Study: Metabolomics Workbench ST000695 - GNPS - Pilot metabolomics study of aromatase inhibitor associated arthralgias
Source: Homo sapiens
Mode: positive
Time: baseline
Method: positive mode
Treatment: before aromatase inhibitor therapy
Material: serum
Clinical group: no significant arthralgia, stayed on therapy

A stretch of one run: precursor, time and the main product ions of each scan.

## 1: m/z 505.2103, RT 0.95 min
195.0408 6
337.0241 55
393.0855 100
423.1637 4
449.1354 18
449.1519 44
488.2750 16

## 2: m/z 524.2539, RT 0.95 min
331.1312 12
377.0881 5
387.1960 6
395.0996 21
433.1508 5
450.1537 6
451.1602 100
507.2213 6
524.2528 10

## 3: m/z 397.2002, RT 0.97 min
91.0577 7
117.0728 4
119.0862 100
133.0653 19
135.0801 15
149.0246 11
150.0292 9
216.9483 10
217.1249 6
256.9651 16
256.9762 4
263.1295 10
277.0238 5
337.2046 15
380.2153 7

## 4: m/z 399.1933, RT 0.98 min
83.0486 6
119.0873 13
175.0163 6
227.0507 8
235.1563 6
283.1088 10
287.0625 19
338.9637 6
338.9724 7
343.1310 100
399.1962 64

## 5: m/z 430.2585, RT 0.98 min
133.0656 100
135.0806 4
251.1277 100
263.1204 5
279.1195 18
385.1982 17
395.1822 4
413.1867 6
413.2032 7
430.2575 80

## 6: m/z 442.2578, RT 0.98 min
117.0671 2
119.0870 32
129.0542 1
133.0669 4
135.0801 5
159.1172 1
199.1260 1
207.1035 2
217.1198 2
247.1340 2
263.1288 9
397.1971 33
425.3134 9
442.2603 100

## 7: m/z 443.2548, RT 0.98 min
59.0638 20
119.0855 11
120.0875 5
135.0858 3
136.0798 1
227.1756 2
263.1267 4
264.1282 1
264.1352 2
383.0137 1
389.3417 10
398.1997 1
398.2079 7
398.2303 2
407.3590 6
426.3074 2
443.2538 100

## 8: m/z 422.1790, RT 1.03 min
175.0141 13
293.0354 20
349.0962 74
405.1603 100

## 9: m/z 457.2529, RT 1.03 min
59.0625 18
113.1310 1
119.0851 4
133.1028 2
135.0855 1
156.1422 2
159.1153 1
161.1321 11
256.9632 3
293.0130 5
337.2063 19
355.2255 1
376.3380 2
397.2298 3
422.3368 3
440.2679 1
440.2887 1
457.2477 100

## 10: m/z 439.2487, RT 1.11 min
59.0655 19
90.0663 5
119.0846 100
133.0666 11
133.0820 45
161.0949 25
214.9567 86
229.1199 22
240.1531 46
256.9702 24
261.1111 44
277.0947 16
318.9611 17
386.3015 39

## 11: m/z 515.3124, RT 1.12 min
59.0639 12
100.1143 4
119.0831 1
119.0947 2
321.2362 7
454.9214 2
515.3079 100

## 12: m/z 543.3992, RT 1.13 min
59.0525 9
60.0838 14
89.0621 7
104.1090 24
147.1054 5
174.1629 10
184.0703 79
185.0804 26
258.1004 9
423.1263 16
437.2046 8
483.2628 38
525.3154 46
526.1745 13
526.3792 9
526.4116 18
534.8945 52
543.3979 100

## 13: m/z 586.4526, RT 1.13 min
59.0492 1
115.1095 1
115.1186 1
159.1447 2
161.1155 2
173.1549 5
274.2764 7
379.2755 1
526.3306 2
568.4346 3
569.3954 16
569.4231 15
586.4483 100

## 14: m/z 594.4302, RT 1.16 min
103.0759 3
119.0830 2
133.0825 5
145.1272 3
159.1376 9
189.1498 3
195.0331 4
203.1682 6
211.1696 4
217.1752 4
279.1603 8
296.2531 3
299.2620 7
532.2841 5
559.4039 4
577.2802 19
585.9189 24
594.4316 100

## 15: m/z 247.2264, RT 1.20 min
57.0719 13
71.0920 10
85.1019 5
89.0607 11
107.0693 16
129.0523 13
230.1506 18
247.2226 100

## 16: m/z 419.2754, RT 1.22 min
59.0628 84
149.0248 4
275.1831 6
419.2721 100

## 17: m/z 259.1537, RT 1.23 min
98.9761 22
129.0145 6
129.0237 6
144.9553 9
157.9754 54
158.0117 100
176.0207 7
185.1184 10
198.9971 22
217.0119 7

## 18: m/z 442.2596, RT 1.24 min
119.0849 9
133.0635 4
135.0810 6
263.1271 25
397.1998 100
425.3109 5
442.2566 23

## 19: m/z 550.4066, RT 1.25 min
89.0629 5
119.0497 4
119.0843 12
159.1359 7
272.2606 9
399.1776 14
429.1747 4
449.1402 4
509.0800 16
533.2526 13
533.3846 4
541.8856 36
550.4050 100

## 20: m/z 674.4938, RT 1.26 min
89.0598 2
133.0860 7
145.1219 1
291.2418 1
503.2817 6
503.3086 15
579.0591 3
614.1619 5
614.1873 13
614.2601 5
614.2850 5
616.1725 5
657.2973 7
657.3307 7
657.4901 6
665.9611 6
672.3150 4
674.4958 100

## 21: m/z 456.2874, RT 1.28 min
59.0623 10
59.0675 3
60.0602 2
60.0708 1
98.0972 3
156.1382 19
207.2068 3
397.1891 3
421.3408 4
456.2848 100

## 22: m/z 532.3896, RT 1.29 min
104.1087 7
133.0889 16
165.0885 9
253.1458 7
262.1814 16
277.2141 17
281.2457 22
283.2466 19
318.2701 7
342.2760 30
403.2552 11
435.3699 38
452.4000 12
473.1909 10
473.2179 37
497.3248 9
514.3942 31
515.3500 100

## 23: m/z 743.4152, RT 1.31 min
383.2034 100
465.2144 5
743.4183 38

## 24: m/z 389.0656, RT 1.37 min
116.9679 30
134.9786 4
195.0349 100
371.0556 28
389.0621 10

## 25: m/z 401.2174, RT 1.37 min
111.0072 42
129.0175 100
133.0613 55
134.0685 9
185.0782 86
195.0344 15
211.0606 23
217.0225 31
234.1146 16
240.2329 98
249.1085 46
249.1165 42
250.1127 42
259.1215 9
259.1529 13
273.0929 26
296.9478 9
366.3413 20

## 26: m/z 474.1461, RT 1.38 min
226.9520 4
254.9640 6
417.0879 42
433.1140 100
439.3170 5
451.1276 14
474.1502 37

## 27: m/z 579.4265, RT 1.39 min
184.0719 12
503.3255 8
520.3386 12
521.3405 100

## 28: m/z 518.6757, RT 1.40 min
119.0868 63
184.0717 100
207.1254 47
421.3531 50
459.2237 53

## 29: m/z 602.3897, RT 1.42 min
184.0727 11
526.3334 5
544.3406 100
602.3886 10

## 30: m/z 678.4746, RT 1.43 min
104.1072 3
133.0860 3
177.1164 3
247.2037 2
291.2339 6
319.1949 2
443.1954 2
455.1920 2
502.2590 4
558.2949 5
581.4547 3
616.2451 4
618.1777 5
618.1972 4
618.3068 44
661.4567 15
678.4810 100

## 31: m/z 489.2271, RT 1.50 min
59.0619 17
59.0681 11
87.0901 6
105.0704 13
120.0884 7
418.3742 4
472.2791 9
489.2298 100

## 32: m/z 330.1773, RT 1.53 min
91.0539 66
111.0071 37
129.0198 69
130.0215 27
139.0020 48
140.0038 23
149.0232 83
157.0127 38
158.0169 18
185.0788 38
186.0845 41
205.0852 38
218.0376 32
260.1574 35
274.1076 16
277.2179 24
295.2325 14
313.1465 100

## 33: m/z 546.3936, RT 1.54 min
104.1069 5
133.0869 4
184.0728 100
291.2337 9
403.2323 8
528.3411 14
529.3755 34

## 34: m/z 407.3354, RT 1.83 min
89.0604 21
116.9650 6
133.0860 24
177.1119 20
195.0397 12
207.0294 16
208.0337 16
223.0627 24
239.1473 100
281.0454 15
300.0550 16
307.6778 21
326.2254 72
347.1870 61
347.2135 9
356.0707 6
362.2532 11
390.2875 12

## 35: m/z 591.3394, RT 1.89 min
59.0627 13
195.0371 5
311.0032 15
337.1985 5
427.0211 6
435.1684 4
436.1776 7
436.1933 3
442.3287 3
492.2442 10
511.4287 14
531.1846 8
531.3463 4
533.3372 13
533.3616 22
574.2450 3
574.3786 4
591.3449 100

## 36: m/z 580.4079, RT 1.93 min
184.0723 12
504.3431 6
522.3523 100
580.4123 11

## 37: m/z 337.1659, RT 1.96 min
89.0578 6
122.9738 8
151.0986 11
152.0986 5
153.0215 4
156.9796 11
165.0200 6
170.9945 18
185.0110 11
209.0047 5
213.0454 4
225.0403 11
239.0572 8
279.0894 6
319.1986 11
320.2853 6
335.1492 5
337.1667 100

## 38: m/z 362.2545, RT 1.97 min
139.0000 61
140.0074 40
141.0093 50
157.0153 31
159.0166 38
215.0807 21
233.1893 44
251.2042 28
270.1366 16
270.1578 12
271.1424 53
303.2232 38
308.2205 13
321.2174 13
326.2290 100
327.2498 52
345.1629 18
345.2202 40

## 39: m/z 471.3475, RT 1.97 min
59.0662 3
117.0919 3
195.0348 8
454.3151 9
471.3407 100

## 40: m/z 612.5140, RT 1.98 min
165.1254 4
279.2300 5
539.1969 14
541.4501 4
559.4683 15
577.4808 100
595.2594 24
595.4895 9
612.5187 7

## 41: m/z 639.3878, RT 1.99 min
184.0759 2
195.0343 3
297.2420 4
319.1844 1
342.1529 3
359.1557 6
535.2024 3
579.2534 9
579.3837 13
639.3856 100

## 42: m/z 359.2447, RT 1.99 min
113.0269 17
123.0865 9
127.0383 35
155.0352 65
173.0410 100
227.0789 24
229.1068 73
255.1149 51
341.1496 59
342.0913 57
342.1040 96

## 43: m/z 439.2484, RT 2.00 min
319.1940 100
337.2057 12
379.2161 15
439.2478 15

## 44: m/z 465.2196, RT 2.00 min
119.0838 10
131.0848 6
167.0614 7
197.0738 14
208.1225 5
213.0490 6
220.1250 44
223.1510 7
225.0691 7
235.1466 100
237.1643 33
281.0984 11
281.1150 10
299.1136 13
313.1346 25
331.1451 56
448.3504 9
465.2189 31

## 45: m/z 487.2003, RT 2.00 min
171.1354 4
219.0623 16
353.1148 6
353.1367 6
427.0028 17
487.2000 100

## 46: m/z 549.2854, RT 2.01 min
59.0623 12
104.1106 2
119.0857 5
184.0740 5
185.8827 1
195.0379 2
435.1856 2
437.1886 6
490.2419 7
493.2113 2
508.1481 1
508.1768 2
531.3609 6
531.3895 1
532.1474 1
532.2747 19
532.9698 2
549.2864 100

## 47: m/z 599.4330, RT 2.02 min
59.0615 5
179.1026 4
184.0655 4
195.0315 7
219.1710 8
319.1942 100
337.2066 17
470.2277 7
479.1779 4
495.1879 7
526.2791 15
539.1917 4
572.2841 5
581.4073 4
599.4385 82

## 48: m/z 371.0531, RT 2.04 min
59.0640 15
116.9678 33
159.0121 5
161.0331 4
195.0382 58
252.9422 4
268.2646 4
268.9447 8
310.9965 25
328.9914 6
329.0052 6
329.0233 9
336.3055 4
336.3279 6
353.0407 6
371.0556 100

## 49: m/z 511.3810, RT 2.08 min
86.0977 5
104.1075 23
105.1099 6
124.9997 6
184.0731 100
185.0760 27
328.2932 5
493.3475 46

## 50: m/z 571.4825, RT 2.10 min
89.0601 19
133.0852 32
134.0885 9
177.1117 17
178.1148 8
221.1382 5
283.1741 6
327.2003 5
328.2058 5
371.2267 85
372.2310 100
513.3621 5
554.4323 28

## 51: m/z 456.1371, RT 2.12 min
299.0242 11
369.0682 7
399.0772 86
415.1069 37
417.0853 5
433.1192 26
443.1119 17
456.1351 100

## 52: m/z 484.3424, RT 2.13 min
89.0602 20
90.0634 5
91.0658 5
101.0611 5
133.0858 32
134.0896 9
135.0878 8
177.1120 14
178.1195 10
179.1198 6
283.1747 55
284.1783 83
285.1802 100
431.3517 10
467.1215 5
467.3226 13
467.3801 58
484.3434 34

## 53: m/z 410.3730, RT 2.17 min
57.0729 8
59.0634 31
101.0622 5
113.1349 5
115.0739 10
149.0241 76
167.0316 6
261.1472 6
375.2531 3
393.2270 24
393.3196 5
410.3736 100

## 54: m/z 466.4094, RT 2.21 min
89.0611 2
133.0847 6
177.1165 3
239.1507 17
272.2624 2
279.2345 1
299.2314 2
305.2505 1
346.2125 1
385.3258 2
389.3405 5
395.3385 2
403.3515 11
413.3454 5
421.3533 10
431.3582 10
449.3646 7
466.4116 100

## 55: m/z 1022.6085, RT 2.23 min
433.1526 10
492.3436 100
534.2747 20
1022.6027 13

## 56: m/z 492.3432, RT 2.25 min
86.0972 2
124.9996 1
141.0182 1
163.0143 2
166.0607 1
251.0473 4
307.1071 5
341.2476 1
363.1741 10
419.2364 7
433.2524 2
433.2738 5
457.3727 1
475.1965 1
475.2950 14
475.3657 2
490.7570 1
492.3428 100

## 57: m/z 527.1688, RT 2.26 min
223.0543 11
327.1996 3
328.2048 9
454.1122 4
454.1339 7
510.1875 86
510.2212 9
510.3934 10
527.1730 100

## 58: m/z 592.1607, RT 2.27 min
59.0621 12
119.0843 4
279.2323 12
295.1954 29
339.2522 9
479.0450 33
495.0752 100
495.1022 9
513.0887 24
531.2657 14
536.0974 22
551.1302 27
551.1581 31
551.4315 14
557.4447 23
569.1381 11
575.4870 14
592.1581 67

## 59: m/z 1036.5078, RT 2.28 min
397.1947 7
531.2719 100
548.2970 32
1036.5024 21

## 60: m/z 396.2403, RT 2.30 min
101.0602 4
149.0222 33
195.1210 5
196.1273 9
197.1271 8
261.1510 5
287.2374 6
295.1935 100
313.1641 6
313.2020 26
314.1685 15
355.2124 20
373.2219 6
379.2062 22
379.2816 8
379.3310 16

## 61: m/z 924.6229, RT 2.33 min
195.1201 39
377.3230 71
394.3500 100
411.0448 19
412.0491 8
531.2630 6
546.3580 7
651.4012 13
667.2776 13
668.2749 13
669.4010 8
804.3566 5
847.5901 5
847.6313 15
864.5988 24
865.6048 8
907.5981 19
924.6248 22

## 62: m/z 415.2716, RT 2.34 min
119.0848 5
295.1944 100
313.2051 26
355.2162 22
373.2253 4

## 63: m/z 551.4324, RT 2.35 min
119.0849 22
120.0886 17
133.0619 6
135.0788 5
237.1602 9
238.1666 13
295.1953 64
313.2041 27
356.2858 7
400.2104 9
491.2200 10
534.2882 100
551.4293 68

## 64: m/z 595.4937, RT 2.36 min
277.2136 12
279.2314 41
339.0585 31
391.3572 27
401.1960 100
401.3243 12
403.3696 19
405.3758 26
435.3471 26
477.3959 23
515.4182 11
542.4771 11
553.2228 11
559.4724 79
560.4736 62
577.4697 26
577.4893 77
578.4912 11

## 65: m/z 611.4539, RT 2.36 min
232.9762 4
279.2356 7
280.2315 4
295.1943 100
313.2031 32
314.2403 7
355.2150 4
356.0652 4
404.3609 5
491.2213 5
510.2008 6
540.4442 8
551.4362 97
558.4626 32
569.4353 4
569.4566 7
576.4658 39
594.4761 44

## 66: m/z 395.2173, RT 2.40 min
107.0716 7
133.0865 10
156.9772 8
158.9970 7
170.9982 7
173.0105 9
185.0085 16
195.1219 45
196.1267 27
201.0445 14
209.0789 5
274.9360 29
313.1632 43
313.1777 8
331.1768 6
335.1771 7
354.1949 18
378.3279 100

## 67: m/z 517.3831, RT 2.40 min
217.0145 4
237.1472 12
237.1623 2
239.1665 4
241.0600 2
279.1252 4
279.1322 2
293.2054 3
297.1264 9
301.2151 11
321.2356 7
321.2557 3
405.1247 39
415.2364 3
437.1921 3
458.2833 3
461.1851 54
517.3846 100

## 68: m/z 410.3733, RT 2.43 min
59.0627 24
71.0855 12
97.0620 5
101.0584 8
117.0896 5
149.0242 100
167.0316 20
167.0401 4
195.0310 5
261.1520 11
279.1547 11
393.2189 26
393.2396 30
393.2610 13
393.3045 13
410.3760 34

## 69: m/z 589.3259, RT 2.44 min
59.0622 14
201.0417 1
395.0652 1
531.2706 1
548.1411 1
587.4438 1
589.3257 100

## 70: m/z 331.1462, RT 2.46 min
91.0553 9
131.0766 11
149.0254 8
190.0820 8
195.1068 6
205.0989 21
220.1248 100
225.0855 6
234.1392 17
235.1470 70
235.1710 6
236.1179 23
238.0868 6
251.1377 16
251.1534 13
273.0070 7
281.1084 14
331.1487 99

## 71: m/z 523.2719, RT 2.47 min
59.0640 15
184.0702 6
220.1172 2
235.1441 6
331.1466 7
385.2901 6
403.2072 14
421.2184 5
505.4118 8
505.4494 2
523.2715 100

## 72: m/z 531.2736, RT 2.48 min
119.0859 47
133.0642 12
184.0721 7
235.1507 3
243.1026 2
263.1281 6
279.1246 4
307.1223 5
341.3076 2
380.1846 3
397.1977 6
411.1789 4
430.1556 2
471.3175 3
472.3040 9
472.3311 3
531.2757 100

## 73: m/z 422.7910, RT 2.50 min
104.1082 10
112.9908 9
162.9401 7
184.0741 56
195.0506 7
201.1597 10
208.0026 10
222.0208 10
240.1039 19
282.1698 9
296.0504 13
321.2160 100
322.2129 23
322.2274 12
323.2224 21
339.2151 18
382.1996 14
422.7922 73

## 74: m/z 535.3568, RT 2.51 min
104.1127 10
172.9951 25
195.0359 54
196.0452 12
201.0237 38
208.8845 35
215.0428 10
225.1002 11
339.1580 10
341.1709 47
341.1935 27
363.1768 10
475.2962 12
487.2636 13
487.2873 27
490.3248 38
524.3737 100
526.3528 16
